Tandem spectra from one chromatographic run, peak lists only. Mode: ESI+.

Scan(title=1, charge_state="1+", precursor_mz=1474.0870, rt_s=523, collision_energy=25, peaks=[(184.073, 100), (756.553, 12), (718.536, 11), (1474.078, 5), (86.097, 4), (198.088, 2)])

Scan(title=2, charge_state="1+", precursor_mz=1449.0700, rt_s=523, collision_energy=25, peaks=[(184.073, 100), (730.536, 7), (731.540, 6), (185.076, 6), (718.537, 6), (719.541, 6), (1449.067, 5), (86.097, 4), (198.088, 2)])

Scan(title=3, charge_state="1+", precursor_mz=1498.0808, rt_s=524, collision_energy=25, peaks=[(184.073, 100), (780.549, 11), (718.536, 9), (86.097, 8), (146.981, 6), (1498.080, 5), (779.537, 4), (741.528, 4), (198.088, 4), (778.534, 3), (742.536, 3), (596.472, 3), (682.463, 3), (740.517, 3)])

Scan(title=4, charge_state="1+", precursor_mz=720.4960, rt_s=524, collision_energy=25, peaks=[(184.073, 100), (185.076, 23), (186.077, 8), (86.097, 3)])

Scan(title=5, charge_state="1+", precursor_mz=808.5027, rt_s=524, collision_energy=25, peaks=[(184.073, 100), (185.076, 14), (186.077, 5), (86.097, 4), (222.089, 3)])

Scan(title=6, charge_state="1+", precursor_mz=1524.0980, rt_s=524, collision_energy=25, peaks=[(184.073, 100), (718.537, 12), (806.568, 12), (86.097, 4), (1524.095, 4), (198.089, 2)])

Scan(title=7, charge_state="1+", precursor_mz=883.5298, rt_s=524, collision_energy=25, peaks=[(283.018, 100), (184.073, 37), (883.525, 20), (601.518, 15), (623.500, 13), (185.077, 4), (265.008, 3), (339.288, 2), (86.097, 2)])

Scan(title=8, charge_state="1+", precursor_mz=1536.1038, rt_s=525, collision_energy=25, peaks=[(184.073, 100), (780.550, 7), (86.097, 7), (806.568, 6), (756.552, 6), (730.536, 5), (198.089, 4), (1536.096, 4), (146.981, 3), (779.536, 3)])

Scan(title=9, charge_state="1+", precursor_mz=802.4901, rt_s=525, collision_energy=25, peaks=[(619.468, 100), (743.460, 45), (146.981, 34), (86.097, 21), (184.073, 14), (756.483, 9), (597.486, 8), (476.312, 5), (313.273, 5), (464.313, 5), (535.471, 5), (560.265, 4), (487.221, 3), (697.410, 3)])

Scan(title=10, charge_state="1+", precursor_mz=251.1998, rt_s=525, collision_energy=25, peaks=[(251.200, 100), (233.189, 23), (215.179, 21), (95.086, 11), (121.101, 11), (135.080, 10), (133.101, 10), (107.086, 8), (81.070, 8), (135.117, 7), (127.111, 7), (113.096, 7), (93.070, 7), (119.086, 7)])

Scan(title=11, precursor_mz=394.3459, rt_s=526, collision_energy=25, peaks=[(394.346, 100), (195.122, 1)])

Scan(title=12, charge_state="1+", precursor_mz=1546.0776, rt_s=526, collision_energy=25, peaks=[(740.519, 100), (828.549, 91), (645.484, 87), (146.981, 67), (184.073, 63), (557.453, 49), (769.476, 48), (681.445, 47), (86.097, 46), (535.470, 15), (198.088, 13), (1546.075, 13), (778.533, 9), (741.534, 6)])

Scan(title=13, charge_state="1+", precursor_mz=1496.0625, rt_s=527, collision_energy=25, peaks=[(184.073, 100), (740.519, 100), (778.534, 98), (146.982, 72), (595.469, 63), (557.453, 49), (719.459, 46), (681.445, 42), (86.097, 39), (1496.068, 16), (535.471, 15), (198.089, 14), (573.487, 11), (185.076, 6)])

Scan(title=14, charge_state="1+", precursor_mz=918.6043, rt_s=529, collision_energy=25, peaks=[(613.518, 100), (327.289, 47), (286.990, 39), (287.993, 6), (203.179, 5), (95.086, 5), (81.070, 4), (119.086, 3), (109.101, 3), (133.100, 3), (641.542, 3), (91.054, 3), (269.225, 3), (184.072, 2)])

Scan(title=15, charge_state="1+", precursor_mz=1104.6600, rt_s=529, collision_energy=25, peaks=[(1104.661, 100), (901.581, 2), (184.073, 1), (146.982, 1)])

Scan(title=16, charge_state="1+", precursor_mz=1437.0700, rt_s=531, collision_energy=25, peaks=[(184.073, 100), (718.536, 12), (719.540, 10), (185.076, 6), (1437.071, 4), (86.097, 3)])

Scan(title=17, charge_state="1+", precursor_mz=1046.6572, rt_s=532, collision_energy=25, peaks=[(1046.656, 100), (884.605, 11)])

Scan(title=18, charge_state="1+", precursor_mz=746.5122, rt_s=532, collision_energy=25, peaks=[(184.073, 100), (185.076, 26), (186.077, 10), (86.097, 3), (385.273, 2)])

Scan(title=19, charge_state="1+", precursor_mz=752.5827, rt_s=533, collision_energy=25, peaks=[(184.073, 100), (569.453, 27), (146.981, 18), (693.445, 14), (86.097, 9), (547.471, 6)])

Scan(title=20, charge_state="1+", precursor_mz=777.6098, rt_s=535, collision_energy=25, peaks=[(184.073, 100), (777.610, 10), (636.505, 4), (86.097, 3), (104.107, 3), (185.076, 2)])

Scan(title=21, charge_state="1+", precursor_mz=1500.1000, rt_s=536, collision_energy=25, peaks=[(184.073, 100), (744.552, 7), (756.552, 7), (86.097, 5), (1500.098, 4), (718.539, 4), (782.575, 4), (198.088, 2), (740.516, 2), (146.981, 2)])

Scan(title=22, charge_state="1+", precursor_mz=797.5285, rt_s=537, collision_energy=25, peaks=[(184.073, 100), (459.247, 79), (185.076, 32), (186.077, 23), (339.289, 21), (120.966, 6), (441.237, 5), (86.097, 5), (187.081, 3), (195.002, 3), (207.998, 2), (361.271, 2)])

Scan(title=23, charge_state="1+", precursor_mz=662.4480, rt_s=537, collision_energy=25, peaks=[(662.442, 100), (227.063, 78), (436.302, 51), (184.073, 50), (104.107, 27), (269.110, 17), (644.499, 6), (211.135, 5), (324.177, 5), (521.456, 4), (86.097, 2), (620.403, 2)])

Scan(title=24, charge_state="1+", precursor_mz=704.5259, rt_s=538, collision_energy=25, peaks=[(184.073, 100), (185.077, 13), (86.097, 3)])

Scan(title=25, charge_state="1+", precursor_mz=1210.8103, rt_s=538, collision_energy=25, peaks=[(259.169, 100), (857.409, 17), (691.346, 15), (803.470, 14), (747.409, 14), (221.117, 13), (913.469, 9), (219.174, 7), (563.227, 7), (675.351, 6), (619.288, 6), (859.534, 6), (731.413, 5), (415.174, 5)])

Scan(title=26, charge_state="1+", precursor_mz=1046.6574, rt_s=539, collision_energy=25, peaks=[(1046.657, 100), (884.604, 11)])

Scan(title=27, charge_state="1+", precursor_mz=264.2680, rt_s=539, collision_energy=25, peaks=[(264.268, 100), (82.066, 1)])

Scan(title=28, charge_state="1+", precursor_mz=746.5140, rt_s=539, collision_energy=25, peaks=[(184.073, 100), (185.076, 25), (186.077, 10), (86.097, 3)])

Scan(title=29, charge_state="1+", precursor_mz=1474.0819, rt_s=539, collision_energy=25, peaks=[(184.073, 100), (744.552, 9), (730.537, 9), (1474.079, 5), (86.097, 4), (718.537, 4), (756.552, 3), (198.088, 2)])

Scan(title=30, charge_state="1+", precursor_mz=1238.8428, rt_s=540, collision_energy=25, peaks=[(259.169, 100), (1238.844, 53), (857.406, 11), (747.409, 9), (803.473, 9), (913.472, 7), (691.342, 7), (915.593, 6), (219.175, 6), (859.536, 5), (221.118, 5), (415.178, 4), (731.418, 4), (184.074, 4)])

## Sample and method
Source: Homo sapiens
Instrument: ABI Sciex 6600 TripleTOF
Genotype: wild type
Material: Cultured cells
Strain: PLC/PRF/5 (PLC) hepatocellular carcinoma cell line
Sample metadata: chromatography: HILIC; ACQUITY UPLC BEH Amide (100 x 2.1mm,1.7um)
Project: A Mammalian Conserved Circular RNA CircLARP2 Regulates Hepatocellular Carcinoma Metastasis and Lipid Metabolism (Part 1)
